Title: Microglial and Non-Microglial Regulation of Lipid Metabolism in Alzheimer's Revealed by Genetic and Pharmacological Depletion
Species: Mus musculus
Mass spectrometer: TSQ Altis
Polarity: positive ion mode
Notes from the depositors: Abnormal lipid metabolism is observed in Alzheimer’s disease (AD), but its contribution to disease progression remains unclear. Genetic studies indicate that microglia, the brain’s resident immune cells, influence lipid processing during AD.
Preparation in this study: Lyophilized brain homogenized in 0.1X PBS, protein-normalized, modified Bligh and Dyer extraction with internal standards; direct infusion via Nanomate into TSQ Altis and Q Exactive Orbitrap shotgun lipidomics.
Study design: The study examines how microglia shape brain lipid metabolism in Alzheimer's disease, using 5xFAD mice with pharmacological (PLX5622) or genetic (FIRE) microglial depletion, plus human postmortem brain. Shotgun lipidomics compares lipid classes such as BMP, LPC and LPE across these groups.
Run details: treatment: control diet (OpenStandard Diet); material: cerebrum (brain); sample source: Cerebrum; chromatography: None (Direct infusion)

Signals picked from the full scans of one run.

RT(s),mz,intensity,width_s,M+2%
2,327.1,1.1e6,4,-
2,195.0,9.8e5,4,-
2,277.1,5.8e5,4,-
2,351.2,3.6e5,4,-
2,375.1,2.5e5,4,-
2,194.1,1.7e5,4,-
2,407.2,1.6e5,6,-
2,460.2,1.3e5,4,-
2,595.5,1.1e5,4,-
2,538.2,5.4e4,4,-
3,241.0,5.8e5,4,-
3,302.0,5.0e5,5,-
3,400.1,4.4e5,4,-
3,397.1,2.4e5,4,-
3,203.0,1.5e5,4,-
3,396.1,1.5e5,4,-
3,463.1,7.3e4,5,-
3,270.1,7.1e4,4,-
3,581.3,6.8e4,5,-
3,204.0,5.3e4,4,-
4,261.0,2.0e6,5,-
4,323.1,5.0e5,4,-
4,187.0,3.8e5,4,-
4,455.2,2.8e5,4,-
4,494.2,1.3e5,4,-
4,542.3,1.2e5,5,-
4,451.3,1.1e5,5,-
4,487.1,1.0e5,7,-
4,543.2,8.8e4,4,-
4,512.3,7.9e4,5,-
4,450.4,7.8e4,4,-
5,360.2,1.8e5,4,-
5,470.2,1.6e5,5,-
5,361.1,1.3e5,4,-
5,424.4,8.2e4,5,-
5,388.1,8.0e4,4,-
5,493.7,7.9e4,6,-
5,469.5,6.4e4,4,-
5,292.1,5.5e4,4,-
5,454.4,5.4e4,5,-
5,592.9,2.9e4,5,-
5,375.1,2.7e5,4,-
5,297.0,2.2e5,4,-
5,521.2,1.6e5,5,-
5,322.1,1.1e5,4,-
5,378.2,7.6e4,5,-
5,374.3,6.6e4,4,-
5,572.3,5.7e4,5,-
5,461.2,5.6e4,8,-
5,506.6,2.8e4,4,-
5,472.8,1.6e4,8,-
6,185.0,7.3e5,4,-
6,184.0,5.4e5,4,-
6,331.2,1.5e5,5,-
6,427.0,9.6e4,5,-
6,485.2,8.6e4,5,-
6,559.1,6.5e4,5,-
6,484.3,3.8e4,6,-
6,556.3,3.2e4,4,-
6,536.5,1.8e4,5,-
7,443.3,2.8e5,4,-
7,437.2,1.7e5,4,24
7,568.3,1.2e5,4,-
7,247.1,1.1e5,6,-
7,441.3,8.9e4,6,-
7,595.3,7.5e4,5,-
7,498.2,6.0e4,4,-
7,160.1,3.9e4,4,-
7,564.6,1.5e4,9,-
8,255.0,1.6e5,4,-
8,496.2,1.5e5,5,-
8,298.2,1.1e5,4,-
8,403.5,9.5e4,4,-
8,455.1,8.8e4,5,-
8,254.1,4.3e4,4,-
8,417.3,4.3e4,6,-
8,429.6,2.7e4,8,-
8,260.1,2.3e4,7,-
8,540.5,1.5e4,7,-
9,589.2,1.3e5,4,-
9,356.5,1.1e5,8,-
9,414.2,1.0e5,4,-
9,588.4,9.8e4,4,-
9,162.0,6.2e4,5,-
9,554.2,5.6e4,4,-
10,311.1,8.6e5,4,23
10,309.1,3.7e5,5,-
10,307.2,3.4e5,4,-
10,581.4,7.4e4,5,-
10,583.4,6.4e4,5,-
10,581.9,3.6e4,6,-
10,457.9,3.5e4,4,-
10,543.7,2.0e4,8,-
10,501.6,1.1e4,10,-
10,154.3,5.8e3,6,-
11,223.1,6.0e5,4,-
11,225.0,2.5e5,4,-
11,426.2,1.3e5,4,-
11,521.2,9.4e4,4,-
11,520.2,8.6e4,5,-
